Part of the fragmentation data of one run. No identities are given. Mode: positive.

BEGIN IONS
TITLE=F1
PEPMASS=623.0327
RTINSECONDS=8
247.9310 35
327.9532 34
340.9203 34
351.9587 60
367.9518 35
374.0129 33
393.9733 41
415.0162 39
415.9672 34
475.9933 51
477.9934 44
540.0035 76
558.0207 54
623.0297 100
END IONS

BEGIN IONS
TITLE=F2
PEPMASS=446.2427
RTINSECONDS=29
84.0820 29
86.0972 12
104.0540 26
129.1026 31
130.0721 21
130.0828 15
147.1122 49
159.1116 12
175.0899 17
226.1547 26
235.1225 11
244.1649 100
245.1691 22
317.1146 14
END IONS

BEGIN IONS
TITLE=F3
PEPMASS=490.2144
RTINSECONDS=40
86.0976 9
102.0569 8
116.0324 8
171.0764 33
189.0865 37
203.1024 100
204.1070 12
217.0819 42
218.0906 23
226.0794 16
229.1157 10
274.1418 15
298.0975 8
374.0975 8
END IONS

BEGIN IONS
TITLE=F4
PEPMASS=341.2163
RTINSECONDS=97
62.9502 15
84.0443 15
102.0542 13
110.0701 12
116.0704 100
127.0894 24
129.1460 13
131.0074 15
156.0986 24
158.0402 13
181.0928 24
201.1239 22
217.0753 14
227.1007 42
END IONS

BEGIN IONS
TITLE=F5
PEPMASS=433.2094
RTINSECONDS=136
100.0783 14
102.0588 19
136.0736 16
144.0810 17
146.0619 39
159.0742 14
167.0161 13
167.0881 16
170.0588 16
188.0700 100
197.1604 14
205.1013 20
217.1152 15
288.1533 13
END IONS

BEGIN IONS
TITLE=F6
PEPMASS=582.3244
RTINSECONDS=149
129.1022 100
130.1058 20
197.1392 20
215.1367 49
219.1483 20
240.1320 37
245.0788 18
351.1631 18
465.2543 16
466.2270 17
491.2616 17
580.2739 19
580.2922 35
582.3212 27
END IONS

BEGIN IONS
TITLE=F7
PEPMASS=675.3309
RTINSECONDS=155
185.0941 8
199.1780 10
217.0812 9
227.1022 14
243.1280 9
244.1305 14
269.1228 15
314.1340 10
332.1437 10
528.2840 14
546.2874 13
658.3031 11
659.2984 9
675.3303 100
END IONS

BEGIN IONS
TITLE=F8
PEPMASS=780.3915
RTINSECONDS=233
217.1341 5
229.1562 5
230.1572 3
244.1269 5
245.1294 9
329.1682 4
360.1910 11
371.1579 6
375.1665 5
389.1723 3
440.2541 4
615.3049 3
681.3200 11
780.3903 100
END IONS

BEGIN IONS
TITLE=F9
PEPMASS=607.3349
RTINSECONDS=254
133.0616 6
136.0800 7
213.0873 9
213.1585 16
230.1133 100
231.1159 16
245.1287 7
337.2262 11
360.1899 26
361.1944 8
365.2195 12
366.2224 8
592.3492 8
594.3234 13
END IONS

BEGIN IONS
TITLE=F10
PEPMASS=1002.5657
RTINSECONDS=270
229.1496 19
245.1255 18
360.1940 21
383.2294 100
384.2299 31
530.3001 16
592.3639 23
606.3151 16
620.3500 16
627.3502 73
628.3549 32
628.3950 17
792.4087 20
1002.5544 67
END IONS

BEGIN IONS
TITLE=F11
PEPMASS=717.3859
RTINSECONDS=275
199.1274 17
245.1121 100
344.1837 25
360.1964 23
381.2070 17
409.2111 47
441.1392 15
455.2599 15
508.2716 45
509.2834 15
583.3215 38
584.3237 22
607.3402 39
608.3412 35
END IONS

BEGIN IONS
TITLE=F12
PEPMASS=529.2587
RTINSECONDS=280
46.0278 6
130.0667 12
177.1142 7
183.1061 6
200.8872 6
215.1403 6
227.1141 71
228.1179 15
229.1492 18
255.1073 100
256.1113 16
283.1021 24
284.1073 6
509.2452 6
END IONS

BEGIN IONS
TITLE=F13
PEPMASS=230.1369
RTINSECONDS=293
107.0612 21
118.0797 20
130.0639 69
131.0723 22
132.0817 19
136.0629 35
137.0687 23
159.0682 29
159.0913 28
171.0895 20
186.1128 22
213.1020 75
214.1080 100
215.1121 20
END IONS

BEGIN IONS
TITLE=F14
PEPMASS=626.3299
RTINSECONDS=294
116.0704 22
177.1221 17
182.0826 18
183.1474 55
206.0534 21
211.1414 36
213.1478 17
230.1596 23
273.1311 100
274.1332 17
301.1303 41
326.2082 21
327.2092 21
528.6477 21
END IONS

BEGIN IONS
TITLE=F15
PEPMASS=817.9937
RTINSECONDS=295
211.1427 10
342.1833 13
360.1867 20
376.2248 18
473.2736 100
474.2761 58
475.2801 13
523.8116 10
572.3373 28
573.3448 19
622.3606 10
646.3487 10
763.9188 12
801.0098 10
END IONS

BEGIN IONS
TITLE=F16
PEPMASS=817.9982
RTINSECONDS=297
211.1385 13
211.1760 12
217.1221 12
229.1716 13
331.1868 13
473.2716 100
474.2754 43
475.2767 17
572.3395 29
573.3588 21
609.7946 15
680.1357 12
743.9937 13
763.9168 17
END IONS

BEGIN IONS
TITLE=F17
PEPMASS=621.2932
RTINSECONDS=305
101.0612 41
117.0715 41
147.1152 39
171.0099 40
213.0903 43
229.9823 41
260.0843 43
264.1201 38
331.0428 41
336.0312 42
347.0302 39
477.9839 100
526.5031 43
540.0076 56
END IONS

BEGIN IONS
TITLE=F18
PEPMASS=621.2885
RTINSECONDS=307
184.1704 57
185.1645 55
200.1219 90
278.9977 56
328.9948 60
346.1565 54
393.0928 61
413.9885 100
451.6652 65
469.2436 61
540.0002 95
558.0039 64
597.7400 55
608.0979 65
END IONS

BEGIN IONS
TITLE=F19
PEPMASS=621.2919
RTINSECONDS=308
129.1141 66
133.0881 76
172.0812 81
217.0866 78
229.1514 100
292.2738 71
341.1510 66
360.1635 94
376.8704 69
395.6776 92
434.9808 67
507.1277 87
510.9626 72
527.0075 69
END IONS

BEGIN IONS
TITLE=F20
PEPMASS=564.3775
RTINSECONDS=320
127.1679 31
149.0259 29
202.1348 30
217.1398 26
271.1082 32
322.9078 28
330.7025 29
345.6720 32
359.2489 27
403.8584 27
441.1563 27
459.9581 27
513.9203 29
564.3788 100
END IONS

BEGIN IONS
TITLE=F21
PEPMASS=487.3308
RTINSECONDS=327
60.9321 6
103.0372 6
107.9618 6
158.0504 6
164.0672 6
186.0882 6
242.1492 11
244.1698 100
245.1737 30
274.9186 6
289.1732 6
338.9160 6
367.2434 7
392.8920 6
END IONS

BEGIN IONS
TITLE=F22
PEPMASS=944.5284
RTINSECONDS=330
109.0988 14
121.1020 15
129.0527 19
141.0186 19
203.1756 14
305.0867 17
323.0935 15
405.3536 18
423.3612 100
424.3613 31
441.3726 95
442.3727 30
443.3784 15
599.3895 49
END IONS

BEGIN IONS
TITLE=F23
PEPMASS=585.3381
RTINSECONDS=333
116.0413 17
123.1166 34
126.1054 18
140.0669 17
164.9493 17
202.1104 41
211.1387 17
216.1220 100
285.2349 25
310.9852 19
324.2128 29
350.2308 23
371.2181 42
423.2664 18
END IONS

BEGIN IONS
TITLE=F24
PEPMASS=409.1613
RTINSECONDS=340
122.0991 11
131.0027 18
143.0895 10
159.1140 12
177.1644 13
230.9928 16
238.9550 15
281.2064 11
281.9069 15
293.0665 10
299.0798 10
315.1139 11
350.1991 11
409.1608 100
END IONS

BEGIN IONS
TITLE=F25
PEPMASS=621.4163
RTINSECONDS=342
176.1367 53
177.1142 58
194.0823 69
199.9811 55
290.8045 49
296.9728 54
307.1056 51
337.9134 53
350.0058 52
360.1912 100
409.1548 52
456.2985 75
503.9327 67
533.0816 52
END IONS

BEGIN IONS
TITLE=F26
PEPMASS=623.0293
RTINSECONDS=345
169.1167 96
170.0953 78
280.2279 84
305.0901 96
315.3088 97
384.7312 93
402.8608 90
413.2614 84
456.0447 100
502.9704 75
528.3749 83
608.5398 80
621.4049 88
623.0338 97
END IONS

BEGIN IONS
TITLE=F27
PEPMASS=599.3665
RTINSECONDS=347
87.0640 15
97.0274 14
129.1031 16
144.0734 15
165.1586 15
194.0159 14
253.1070 14
283.1017 18
299.2572 100
299.3346 20
300.2583 19
300.2859 17
301.1104 21
404.1540 17
END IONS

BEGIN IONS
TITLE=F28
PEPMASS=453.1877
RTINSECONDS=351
105.0649 7
134.0650 8
135.0809 7
183.0203 6
192.1791 7
198.0211 10
216.9818 9
224.9274 7
230.9448 7
238.0498 6
283.2709 7
319.1125 22
382.0140 9
453.1871 100
END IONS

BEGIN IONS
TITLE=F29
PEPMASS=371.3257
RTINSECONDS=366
85.0997 10
94.9047 12
95.0868 16
97.1076 11
125.0093 10
130.8868 9
151.9890 11
202.1064 14
211.2070 16
240.9466 11
268.2607 100
269.2661 18
283.1702 9
313.1903 10
END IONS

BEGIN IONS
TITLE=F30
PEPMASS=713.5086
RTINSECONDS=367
195.8645 2
282.2786 20
282.3300 2
283.2853 4
286.3101 2
299.2624 4
299.3056 100
299.8086 2
300.3073 23
309.0144 2
333.7969 2
437.1898 7
443.8367 2
546.8336 2
END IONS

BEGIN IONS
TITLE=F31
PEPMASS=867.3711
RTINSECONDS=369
453.1666 100
454.1682 26
455.1680 12
456.1759 5
END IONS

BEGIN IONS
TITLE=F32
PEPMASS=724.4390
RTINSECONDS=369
167.0239 8
168.1253 7
228.2190 7
259.0145 7
294.2761 20
309.2838 10
311.3056 59
312.3105 16
345.8793 8
353.0291 8
369.8156 7
385.3278 7
437.1933 100
438.1958 28
END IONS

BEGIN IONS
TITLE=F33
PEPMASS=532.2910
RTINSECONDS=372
70.9275 8
118.0882 9
119.0851 14
133.0623 15
183.1479 9
276.0521 10
284.9833 9
305.1203 8
383.0121 11
437.1951 100
437.2701 11
438.1947 70
438.2690 9
439.1986 26
END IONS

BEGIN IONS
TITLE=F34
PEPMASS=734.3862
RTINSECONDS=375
241.1020 12
280.9869 11
320.1816 33
324.1310 14
329.9185 11
389.4555 12
437.1898 100
438.1978 35
439.2004 16
457.9737 11
491.1189 11
592.2605 14
644.0135 14
694.9556 12
END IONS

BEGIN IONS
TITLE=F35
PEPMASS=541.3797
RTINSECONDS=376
119.8908 6
130.0876 5
160.0561 5
207.7955 5
246.1816 5
260.2220 6
270.0718 5
270.1835 25
270.2221 5
271.1902 6
272.2008 100
273.2040 27
294.2730 5
298.3520 5
END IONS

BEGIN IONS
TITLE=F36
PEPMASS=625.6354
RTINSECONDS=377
296.2946 25
297.2971 5
313.3219 100
314.3238 21
315.3293 4
END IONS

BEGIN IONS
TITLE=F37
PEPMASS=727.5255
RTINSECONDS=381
89.9307 15
151.0103 17
229.1145 15
293.0906 13
296.2951 27
312.8985 16
313.3199 100
331.2630 13
334.9201 14
339.9302 13
366.7670 15
474.8755 16
491.0922 14
564.8633 16
END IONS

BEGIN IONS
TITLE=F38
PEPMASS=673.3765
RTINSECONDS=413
135.0011 8
211.1292 26
229.0876 8
253.9016 7
315.1066 30
333.1152 11
381.2593 47
401.1946 7
503.2388 28
504.2454 15
527.3206 30
528.3063 9
529.3132 9
673.3790 100
END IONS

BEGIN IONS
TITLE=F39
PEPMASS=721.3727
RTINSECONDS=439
59.9122 15
80.9467 14
85.1163 14
96.0800 14
102.0688 14
133.0930 14
251.0506 24
291.2307 18
343.2001 14
525.2252 100
526.2356 20
527.2552 16
578.5251 15
721.3721 32
END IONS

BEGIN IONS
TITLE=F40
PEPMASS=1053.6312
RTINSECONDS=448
319.2140 7
379.1750 20
455.2082 11
462.9688 8
527.3189 9
547.2719 8
549.2995 100
549.3808 9
550.3067 37
550.3911 8
551.3110 22
561.3008 12
562.3008 7
624.2633 8
END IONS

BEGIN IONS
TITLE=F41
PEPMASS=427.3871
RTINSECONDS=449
102.0928 13
135.0909 11
170.0715 10
183.1867 16
206.0080 15
236.1362 11
295.1017 12
299.2477 10
299.8125 10
309.2831 12
321.9293 10
324.3243 100
325.3238 16
325.8539 10
END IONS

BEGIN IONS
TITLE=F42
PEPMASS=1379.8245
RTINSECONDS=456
171.1370 3
199.1681 4
239.0902 4
293.1182 5
294.1270 3
387.3080 8
388.3120 6
697.4498 3
701.4070 100
701.5020 6
702.4084 49
702.4998 3
703.4099 12
704.4196 5
END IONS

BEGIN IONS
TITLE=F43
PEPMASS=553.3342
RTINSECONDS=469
95.0870 10
161.1470 13
169.0475 19
187.0577 17
211.1292 27
212.1481 10
277.1489 10
320.2664 12
357.1861 30
373.1567 11
407.2769 47
408.2868 18
551.3447 10
553.3333 100
END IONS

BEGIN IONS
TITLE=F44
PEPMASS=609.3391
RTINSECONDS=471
140.0762 11
185.0103 8
197.0432 7
202.1009 7
225.1299 7
227.1299 21
263.8387 8
315.2449 9
337.1066 8
338.1038 8
481.1779 8
526.5251 9
592.9911 10
609.3372 100
END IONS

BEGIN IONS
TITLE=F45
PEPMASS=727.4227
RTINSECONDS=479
162.1426 19
315.1033 36
316.1172 16
357.1343 14
360.0782 17
435.3058 39
436.3096 24
524.8248 16
531.2734 27
532.2817 15
582.3717 19
685.4296 20
686.4287 26
727.4251 100
END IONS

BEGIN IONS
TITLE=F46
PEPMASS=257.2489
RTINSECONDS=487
130.0672 15
146.0609 10
147.0665 32
148.0787 12
157.0524 10
158.9113 13
172.0759 12
173.0741 12
175.0623 100
184.0707 10
186.0577 14
188.0922 15
189.0804 11
207.0455 10
END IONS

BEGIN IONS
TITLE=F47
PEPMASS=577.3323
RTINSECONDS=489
104.9914 18
157.1293 13
164.9290 12
233.1138 17
234.1183 14
236.9924 12
285.1774 14
335.8009 12
379.1691 100
380.1751 19
407.2010 52
408.2080 18
575.3241 12
575.3737 14
END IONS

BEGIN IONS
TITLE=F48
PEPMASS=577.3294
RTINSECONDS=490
95.9941 9
104.9905 25
135.0816 9
150.0271 9
213.1186 8
233.1163 18
261.1422 16
262.1393 8
379.1686 100
380.1706 29
407.1985 30
408.2039 12
447.2810 8
577.3304 13
END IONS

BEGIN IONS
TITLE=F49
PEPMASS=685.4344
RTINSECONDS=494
135.1186 7
283.1669 8
288.9161 9
302.8358 8
355.1497 8
414.7330 8
552.3297 7
574.2426 7
602.3853 7
665.4626 7
670.6250 7
675.6021 7
683.4390 8
685.4312 100
END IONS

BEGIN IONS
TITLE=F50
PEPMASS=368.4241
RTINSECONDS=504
93.0682 12
123.0413 14
131.0848 14
141.1087 13
158.1104 10
174.9937 11
183.1870 14
199.0351 13
230.1361 14
254.7798 16
308.9482 11
324.3264 68
338.3415 10
368.4258 100
END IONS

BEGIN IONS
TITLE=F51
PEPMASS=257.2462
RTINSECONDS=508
130.0683 11
132.0837 9
133.0587 13
146.0600 27
146.9536 8
147.0677 11
149.9424 11
157.9805 9
175.0615 100
176.0702 10
186.0536 19
188.0657 16
196.0873 11
202.0897 9
END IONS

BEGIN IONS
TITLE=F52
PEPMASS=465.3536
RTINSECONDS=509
103.0895 10
132.1040 6
135.0031 7
155.1594 9
174.9698 7
222.1124 8
282.0338 8
311.2893 9
353.2357 7
359.0337 7
367.3760 7
368.3489 28
431.4312 7
465.3515 100
END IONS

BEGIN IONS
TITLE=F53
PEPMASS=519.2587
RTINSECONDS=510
113.0307 5
123.1183 4
135.0009 4
197.1155 5
251.0487 5
265.1090 4
299.2208 5
303.1884 5
307.1020 15
314.1724 4
364.1672 7
428.3770 5
456.2007 4
519.2595 100
END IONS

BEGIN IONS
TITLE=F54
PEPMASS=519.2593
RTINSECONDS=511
123.0787 6
131.0461 6
147.1246 6
151.0714 6
186.9541 7
251.0545 13
283.2606 6
308.1165 6
363.1706 6
395.2673 6
506.3547 6
517.2877 6
517.3777 8
519.2590 100
END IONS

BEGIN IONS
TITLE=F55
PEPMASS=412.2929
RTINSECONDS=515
101.1170 45
111.0948 33
111.1157 33
137.1343 43
143.1182 36
208.2168 34
266.0731 38
299.2569 100
301.1213 37
323.2650 40
345.2322 59
357.1394 48
391.4232 33
410.3831 34
END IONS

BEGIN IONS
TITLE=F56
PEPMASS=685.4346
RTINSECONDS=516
89.0584 4
109.1007 3
260.1382 3
266.9345 3
288.1528 3
322.0115 4
420.2366 3
512.2314 3
519.2539 3
545.4535 3
552.3278 3
553.3311 3
683.4380 4
685.4343 100
END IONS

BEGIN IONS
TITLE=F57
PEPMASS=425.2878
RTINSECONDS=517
84.0813 6
147.0811 5
167.9215 5
189.8929 6
224.0961 5
227.2017 5
301.1497 5
319.0433 5
324.3289 16
327.2876 5
382.4605 6
402.2578 5
422.1705 6
425.2850 100
END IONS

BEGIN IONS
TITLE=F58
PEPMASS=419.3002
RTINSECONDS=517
45.0079 9
85.0997 9
120.1389 8
124.9982 8
171.1395 100
172.1405 9
178.9019 11
184.8902 15
222.2400 8
252.1211 10
301.1168 8
340.3260 8
373.1945 9
417.2414 16
END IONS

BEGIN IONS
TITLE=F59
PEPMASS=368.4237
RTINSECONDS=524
87.0454 8
99.0429 11
107.0815 7
183.1881 8
224.1974 6
254.0979 7
255.1289 7
310.1407 7
324.3233 59
325.3247 18
327.1943 8
327.2267 9
349.3147 7
368.4225 100
END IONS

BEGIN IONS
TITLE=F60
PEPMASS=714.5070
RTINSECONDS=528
125.0984 14
131.0850 15
164.0114 16
194.9995 38
212.0961 15
237.2256 16
283.2595 28
523.4714 17
575.5047 96
576.5077 48
576.5761 17
577.5173 100
578.5099 15
714.5137 15
END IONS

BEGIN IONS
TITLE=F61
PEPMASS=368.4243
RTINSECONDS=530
59.8892 6
95.0831 7
174.0510 6
207.2086 9
213.1163 7
243.0011 6
256.1303 7
268.2585 6
285.1510 7
307.2141 7
324.3263 23
324.3845 9
325.3312 6
368.4233 100
END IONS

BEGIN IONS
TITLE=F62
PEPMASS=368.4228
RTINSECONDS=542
109.1235 9
131.0870 8
137.1273 7
166.1565 9
174.9962 10
213.1102 9
252.1591 8
292.1112 6
324.3248 42
324.3596 7
325.3374 15
328.2162 7
350.3259 6
368.4214 100
END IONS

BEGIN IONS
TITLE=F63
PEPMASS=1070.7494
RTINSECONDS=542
165.1101 17
178.0839 16
221.1728 28
236.1635 16
362.3137 18
406.3229 28
406.3655 29
408.3021 46
411.1216 17
411.3056 34
413.2652 16
434.8448 15
685.4261 100
686.4391 39
END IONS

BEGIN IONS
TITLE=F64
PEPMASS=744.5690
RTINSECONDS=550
97.1017 15
164.0080 18
184.0761 15
301.1117 17
383.2966 15
389.3019 15
520.1940 16
551.5289 15
599.4971 15
603.5349 25
604.5413 21
605.5444 23
685.4305 100
686.4407 38
END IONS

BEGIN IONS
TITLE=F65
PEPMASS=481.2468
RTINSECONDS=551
114.9535 10
143.0775 13
149.0961 10
157.0594 9
235.0468 11
268.1796 13
275.0977 9
291.1128 10
317.1850 10
399.2884 12
425.1809 15
425.1922 12
478.3250 12
481.2466 100
END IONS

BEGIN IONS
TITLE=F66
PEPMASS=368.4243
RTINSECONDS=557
79.0584 12
85.1015 9
105.0689 11
105.9694 9
150.1418 8
173.1340 7
189.0118 7
253.1227 10
253.2461 12
293.1551 9
324.3255 31
325.3185 17
354.3408 8
368.4243 100
END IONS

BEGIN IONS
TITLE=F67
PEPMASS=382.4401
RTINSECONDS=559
95.0871 13
110.0708 15
117.0716 16
129.0492 11
168.9670 14
198.0747 18
214.2549 57
215.2504 26
226.1549 18
242.2893 11
324.3820 13
347.2381 12
363.3155 12
382.4394 100
END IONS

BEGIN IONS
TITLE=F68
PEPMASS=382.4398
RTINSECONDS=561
113.0142 10
121.1021 10
184.1707 8
194.0912 7
212.2439 9
214.2518 21
222.1517 8
223.7813 10
242.2830 9
260.2319 9
311.2802 10
324.3334 12
363.3683 10
382.4404 100
END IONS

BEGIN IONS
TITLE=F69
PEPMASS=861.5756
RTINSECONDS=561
53.9741 14
115.0734 13
142.9473 13
199.1303 100
200.1353 27
201.0700 14
348.0570 12
574.3058 14
635.8710 15
685.4347 43
686.4427 25
688.4318 12
767.5661 13
859.5522 17
END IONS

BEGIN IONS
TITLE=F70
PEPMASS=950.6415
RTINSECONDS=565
83.0891 6
100.9613 6
166.0977 6
216.9329 7
266.8537 6
286.1780 35
287.1485 7
287.1856 17
288.1949 100
288.2696 7
289.2002 31
290.2029 9
685.4269 9
686.4402 6
END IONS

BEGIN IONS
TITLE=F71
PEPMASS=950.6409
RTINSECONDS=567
131.0370 6
176.0656 5
245.7295 7
283.1504 6
285.1331 11
286.1781 50
287.1806 15
288.1947 100
289.1993 25
290.1678 7
431.1924 5
655.4127 5
671.4751 6
685.4349 10
END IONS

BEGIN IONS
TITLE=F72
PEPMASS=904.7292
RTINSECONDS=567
176.1079 11
198.9453 10
241.1004 28
241.1741 18
242.2812 100
243.2849 25
245.0257 10
246.2502 10
299.0631 10
356.0684 10
607.3926 12
664.4792 21
685.4376 14
713.4081 12
END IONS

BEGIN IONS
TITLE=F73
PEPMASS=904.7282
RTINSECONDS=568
182.0507 15
241.0178 17
241.1006 20
241.1784 28
242.2849 100
244.1241 15
245.0983 33
246.1441 16
311.2610 14
361.0146 15
477.8610 17
551.3305 15
664.4516 19
685.4203 29
END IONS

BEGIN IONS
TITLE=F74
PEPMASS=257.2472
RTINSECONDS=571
130.0662 10
133.0565 11
133.0725 14
146.0629 26
147.0685 26
159.0702 11
174.0516 15
175.0618 100
186.0581 12
188.0709 32
189.0804 11
202.0744 10
215.0885 10
239.7459 12
END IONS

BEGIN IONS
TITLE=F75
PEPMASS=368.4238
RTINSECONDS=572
79.0779 7
104.0748 5
109.0988 7
123.1184 10
143.0896 6
146.0583 8
166.1411 6
167.0006 7
167.0879 8
188.1110 6
324.3253 20
325.3257 6
327.1078 6
368.4221 100
END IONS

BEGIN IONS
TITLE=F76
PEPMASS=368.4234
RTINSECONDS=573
101.0591 5
149.0453 5
183.1925 6
184.1614 5
211.1472 6
252.1086 7
267.2628 5
268.2582 5
283.1435 6
324.3230 12
325.1908 6
330.6662 5
340.3921 5
368.4240 100
END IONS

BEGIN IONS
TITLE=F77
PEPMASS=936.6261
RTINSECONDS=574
249.1660 6
271.1127 9
271.1392 7
272.1628 9
272.2008 7
273.0941 6
273.1729 7
274.1029 6
274.1786 100
274.2727 8
275.1817 27
276.1566 30
686.4308 7
728.4971 6
END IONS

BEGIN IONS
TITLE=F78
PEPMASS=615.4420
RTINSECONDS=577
90.0627 15
133.0883 13
152.0747 12
166.0898 15
207.1367 14
232.1242 14
284.3153 13
296.8837 13
329.2433 13
342.1951 15
525.3484 12
573.3803 14
611.8708 12
615.4439 100
END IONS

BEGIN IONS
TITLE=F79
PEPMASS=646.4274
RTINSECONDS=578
234.1528 17
262.1506 9
263.1384 7
280.1557 19
281.2066 8
391.2041 8
414.2675 7
445.7694 7
459.2657 7
475.2827 9
534.3021 14
586.4065 9
587.4078 10
646.4261 100
END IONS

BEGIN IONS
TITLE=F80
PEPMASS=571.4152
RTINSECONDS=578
97.1116 8
117.0928 9
133.0884 7
150.0615 6
169.1319 7
173.1131 7
223.0973 6
294.2011 8
298.9048 7
425.3544 7
427.3205 6
569.3130 10
569.4174 6
571.4147 100
END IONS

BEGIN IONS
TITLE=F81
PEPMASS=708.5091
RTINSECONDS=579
439.2039 15
495.2650 51
496.2672 27
497.2638 7
551.3259 81
552.3292 41
553.3273 7
607.3879 100
608.3928 40
609.3953 18
663.4509 68
664.4551 42
665.4539 17
708.5081 7
END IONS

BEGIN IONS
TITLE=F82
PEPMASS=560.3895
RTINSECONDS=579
177.0920 13
193.1193 18
197.0777 14
236.1263 29
237.1342 16
251.0489 12
276.1207 12
336.1379 31
375.1978 11
403.2948 11
448.2638 53
500.3730 12
515.3357 15
560.3894 100
END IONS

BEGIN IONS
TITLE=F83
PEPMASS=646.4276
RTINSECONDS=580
117.0884 13
161.0986 8
234.1474 18
263.1511 8
280.1531 22
302.1281 9
515.3195 7
534.2961 9
584.3840 7
586.4042 21
588.3983 9
643.4365 8
644.4170 18
646.4286 100
END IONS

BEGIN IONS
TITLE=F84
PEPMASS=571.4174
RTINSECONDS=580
176.0627 14
177.1132 16
221.1358 14
232.1362 14
247.8370 13
250.1929 15
283.2737 14
285.2511 14
312.2971 18
312.3361 14
392.2019 14
519.4823 15
569.3044 15
571.4131 100
END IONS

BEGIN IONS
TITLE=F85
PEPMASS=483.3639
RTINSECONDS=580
132.1108 4
155.0777 5
170.9983 5
179.0693 6
181.0848 4
251.1781 4
256.2602 4
320.0168 5
371.1595 5
422.4276 4
469.4581 4
481.1772 4
481.2600 5
483.3634 100
END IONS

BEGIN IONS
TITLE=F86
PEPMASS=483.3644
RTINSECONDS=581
95.0500 6
95.0810 6
136.0911 7
155.0679 6
158.0877 6
163.1719 5
179.0721 6
284.2082 5
325.8148 7
415.2797 6
480.5847 6
481.2631 8
481.3521 6
483.3652 100
END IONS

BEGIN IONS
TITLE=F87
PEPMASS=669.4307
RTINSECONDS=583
87.0461 42
132.1028 27
200.1202 29
203.1284 47
221.1350 20
227.1303 24
244.1710 19
380.1284 20
554.3256 27
665.4705 23
666.4064 23
666.4579 22
667.4602 26
669.4355 100
END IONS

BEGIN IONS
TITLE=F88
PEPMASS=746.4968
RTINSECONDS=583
117.0947 38
175.1306 51
495.2650 35
551.3275 82
552.3309 53
603.5345 37
607.3916 100
608.3966 52
663.4615 70
664.4462 43
685.4359 49
685.4914 54
686.4329 52
686.4720 28
END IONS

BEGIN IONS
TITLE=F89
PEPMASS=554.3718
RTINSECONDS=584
159.0792 18
208.1360 19
234.1130 19
236.1283 54
252.1219 44
253.1236 21
254.1385 100
254.1766 18
255.1454 50
334.1297 18
551.3151 18
551.3947 26
551.4703 18
554.3712 46
END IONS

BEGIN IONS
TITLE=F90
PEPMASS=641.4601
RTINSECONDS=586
163.1564 16
216.1334 20
234.1451 23
260.1059 15
280.1546 30
281.1516 20
298.1621 33
365.1855 26
469.3138 16
477.3186 100
478.3229 17
482.1411 16
639.4045 46
641.4528 42
END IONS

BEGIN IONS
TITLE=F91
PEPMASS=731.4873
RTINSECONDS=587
99.1180 7
133.0860 8
184.0741 10
328.2269 7
338.1145 9
490.4533 7
589.5203 21
591.5351 29
592.5641 7
686.4352 100
686.5815 7
687.4417 72
688.4434 25
729.0020 8
END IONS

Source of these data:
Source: Pseudomonas aeruginosa
Acquired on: maXis
Sample: material: bacterial culture
Dataset: Microbial Demo Data ASM 2017
